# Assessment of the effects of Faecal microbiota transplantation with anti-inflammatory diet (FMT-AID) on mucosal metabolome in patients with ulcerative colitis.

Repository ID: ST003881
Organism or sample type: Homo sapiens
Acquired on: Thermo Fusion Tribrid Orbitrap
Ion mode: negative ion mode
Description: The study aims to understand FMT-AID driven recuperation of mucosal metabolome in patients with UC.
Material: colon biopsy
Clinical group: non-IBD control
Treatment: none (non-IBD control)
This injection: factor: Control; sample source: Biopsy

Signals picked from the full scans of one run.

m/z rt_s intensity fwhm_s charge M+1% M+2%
132.9004 76 2.8e5 18 - - -
243.9686 76 2.0e5 9 - - -
114.0245 76 1.9e5 11 - - -
259.0157 76 1.7e5 32 - - -
160.9411 76 1.7e5 37 - - -
208.9836 76 1.6e5 9 - - -
307.0487 76 1.3e5 9 - - -
231.0281 76 7.4e4 36 - - -
298.9113 76 7.1e4 35 - - -
356.9901 76 7.1e4 12 - - -
363.9749 76 7.0e4 7 - - -
171.9471 76 5.9e4 7 - - -
137.8737 76 5.9e4 12 - - -
286.8441 76 5.5e4 25 - - -
268.9839 76 5.4e4 30 - - -
306.9400 76 4.0e4 25 - - -
284.9789 76 4.0e4 28 - - -
296.9789 76 3.4e4 14 - - -
161.0264 78 2.6e5 11 - - -
126.9982 78 2.0e5 11 - - -
198.9179 78 2.0e5 36 - - -
146.9831 78 1.4e5 11 - - -
223.8319 78 1.4e5 37 - - -
208.9625 78 1.4e5 34 - - -
199.0013 78 1.2e5 113 - - -
305.0330 78 1.1e5 9 - - -
194.9875 78 9.8e4 9 - - -
289.0376 78 9.0e4 9 - - -
566.1080 78 8.7e4 11 - - -
321.8093 78 8.7e4 32 - - -
542.0116 78 8.4e4 14 - - -
345.9644 78 7.2e4 7 - - -
89.0215 78 7.1e4 7 - - -
292.9647 78 6.7e4 9 - - -
399.0112 78 6.2e4 35 - - -
275.8904 78 6.1e4 9 - - -
160.0301 78 5.4e4 7 - - -
357.0406 78 5.1e4 7 - - -
259.0336 78 5.0e4 30 - - -
96.9722 78 4.8e4 14 - - -
148.9802 78 4.8e4 11 - - -
383.8099 78 4.6e4 25 - - -
460.9647 78 4.1e4 28 - - -
134.8916 78 3.8e4 25 - - -
605.8663 78 3.1e4 16 - - -
288.8398 78 2.8e4 21 - - -
170.9023 78 2.7e4 27 - - -
215.8866 79 2.2e5 14 - - -
137.8919 79 1.8e5 28 - - -
259.0165 79 1.3e5 9 - - -
606.0885 79 8.9e4 16 - - -
371.0159 79 7.9e4 39 - - -
348.9717 79 4.7e4 32 - - -
217.8835 79 4.4e4 14 - - -
543.8661 79 4.0e4 14 - - -
268.8712 79 3.0e4 9 - - -
358.9487 81 2.5e5 27 - - -
175.8399 81 1.4e5 48 - - -
164.8394 81 8.6e4 11 - - -
459.0687 81 7.4e4 32 - - -
362.9761 81 6.5e4 7 - - -
541.0358 81 5.4e4 37 - - -
136.9176 81 5.0e4 28 - - -
224.8397 81 4.2e4 50 - - -
274.8877 81 3.9e4 19 - - -
138.9802 81 3.8e4 30 - - -
190.9519 81 3.7e4 28 - - -
347.9118 81 3.0e4 16 - - -
195.8061 83 2.4e5 23 - - -
156.9254 83 2.1e5 37 - - -
221.8348 83 2.0e5 39 - - -
199.7992 83 1.4e5 19 - - -
173.8429 83 1.3e5 18 - - -
294.9997 83 1.3e5 37 - - -
421.0066 83 6.4e4 118 - - -
328.9381 83 6.3e4 23 - - -
383.8884 83 5.7e4 16 - - -
170.8482 83 5.4e4 16 - - -
178.8339 83 4.7e4 48 - - -
206.8704 83 3.5e4 25 - - -
198.6347 83 3.2e4 23 - - -
436.9414 83 3.0e4 9 - - -
238.0491 83 3.0e4 9 - - -
196.6256 83 2.5e4 23 - - -
427.0520 85 2.7e5 11 - - -
135.0292 85 2.3e5 14 - - -
197.8124 85 2.2e5 23 - - -
377.0597 85 9.7e4 11 - - -
359.0491 85 9.7e4 11 - - -
188.8663 85 8.1e4 34 - - -
286.9807 85 7.1e4 9 - - -
397.0413 85 7.1e4 11 - - -
224.8430 85 5.7e4 19 - - -
288.9503 85 5.4e4 35 - - -
168.0183 85 5.3e4 11 - - -
385.8855 85 4.3e4 11 - - -
250.9734 85 4.2e4 27 - - -
177.8370 85 4.1e4 21 - - -
443.0469 85 3.6e4 7 - - -
466.0157 85 3.2e4 30 - - -
288.9683 85 3.2e4 12 - - -
429.0578 85 2.8e4 11 - - -
195.8184 86 2.4e5 25 - - -
335.0503 86 1.6e5 11 - - -
266.9471 86 1.5e5 11 - - -
337.0201 86 1.0e5 11 - - -
264.9895 86 1.0e5 9 - - -
195.8199 86 9.4e4 30 - - -
286.9714 86 8.4e4 14 - - -
195.8211 86 7.9e4 12 - - -
268.9166 86 7.1e4 23 - - -
197.0322 86 6.7e4 12 - - -
419.8651 86 6.3e4 12 - - -
421.8621 86 5.6e4 12 - - -
202.9979 86 5.1e4 11 - - -
212.8874 86 4.6e4 27 - - -
514.0862 86 3.9e4 7 - - -
346.1264 86 3.4e4 7 - - -
197.7907 86 3.3e4 21 - - -
197.7949 86 3.2e4 34 - - -
134.8972 86 3.2e4 27 - - -
262.7650 86 2.6e4 27 - - -
516.0556 86 2.1e4 9 - - -
200.9333 88 1.1e5 23 - - -
224.9801 88 9.8e4 11 - - -
226.9497 88 9.8e4 12 - - -
118.9485 88 6.7e4 19 - - -
367.0670 88 6.3e4 11 - - -
310.9947 88 5.3e4 37 - - -
146.9620 88 4.9e4 25 - - -
362.9875 88 4.9e4 16 - - -
382.0322 88 4.8e4 28 - - -
166.0134 88 4.4e4 7 - - -
195.8237 88 4.3e4 21 - - -
203.1036 88 4.0e4 16 - - -
249.0037 88 3.5e4 9 - - -
226.9773 88 3.5e4 11 - - -
369.0367 88 3.4e4 7 - - -
293.8566 88 3.2e4 9 - - -
162.9568 88 3.1e4 14 - - -
608.1518 88 3.0e4 32 - - -
249.0556 88 3.0e4 9 - - -
329.8333 88 2.8e4 7 - - -
318.9975 88 2.7e4 27 - - -
399.9753 88 2.5e4 12 - - -
182.9231 88 2.4e4 12 - - -
208.8671 88 2.2e4 23 - - -
280.9840 88 2.1e4 11 - - -
199.8168 88 1.9e4 14 - - -
138.9334 90 1.5e5 14 - - -
180.9001 90 1.4e5 23 - - -
294.0298 90 8.6e4 46 - - -
428.0390 90 7.1e4 14 - - -
358.0089 90 6.3e4 14 - - -
313.0453 90 6.1e4 41 - - -
140.9305 90 5.7e4 14 - - -
386.0874 90 5.4e4 28 - - -
197.8190 90 4.6e4 30 - - -
312.9496 90 3.2e4 11 - - -
110.8991 90 2.7e4 18 - - -
197.8275 90 2.5e4 18 - - -
360.0058 90 2.5e4 11 - - -
172.8713 90 2.5e4 23 - - -
136.0282 92 3.0e5 12 - - -
195.8067 92 2.8e5 25 - - -
234.9569 92 2.0e5 11 - - -
199.7995 92 1.9e5 25 - - -
166.8350 92 1.5e5 7 - - -
140.0119 92 1.5e5 36 - - -
92.0254 92 1.4e5 11 - - -
217.0137 92 1.3e5 7 - - -
233.0086 92 1.0e5 11 - - -
297.8705 92 7.0e4 9 - - -
247.0243 92 5.8e4 7 - - -
254.1170 92 5.2e4 11 - - -
295.8737 92 5.1e4 11 - - -
252.9462 92 4.6e4 12 - - -
172.0050 92 4.4e4 9 - - -
298.9636 92 4.2e4 34 - - -
425.0821 92 4.0e4 23 - - -
271.8277 92 3.5e4 16 - - -
305.9025 92 3.4e4 9 - - -
218.0355 92 3.3e4 23 - - -
458.0499 92 2.3e4 7 - - -
243.0280 94 1.3e5 32 - - -
181.0369 94 7.6e4 11 - - -
168.9440 94 7.3e4 14 - - -
146.8669 94 6.5e4 16 - - -
272.0008 94 5.9e4 32 - - -
151.0263 94 5.4e4 9 - - -
217.0831 94 5.0e4 18 - - -
199.7947 94 3.4e4 25 - - -
347.0538 94 3.3e4 25 - - -
273.8244 94 3.3e4 16 - - -
405.0118 94 3.0e4 12 - - -
195.8254 94 2.7e4 18 - - -
213.0174 94 2.5e4 21 - - -
348.9262 94 2.4e4 9 - - -
201.0418 94 2.3e4 25 - - -
199.7922 94 2.2e4 16 - - -
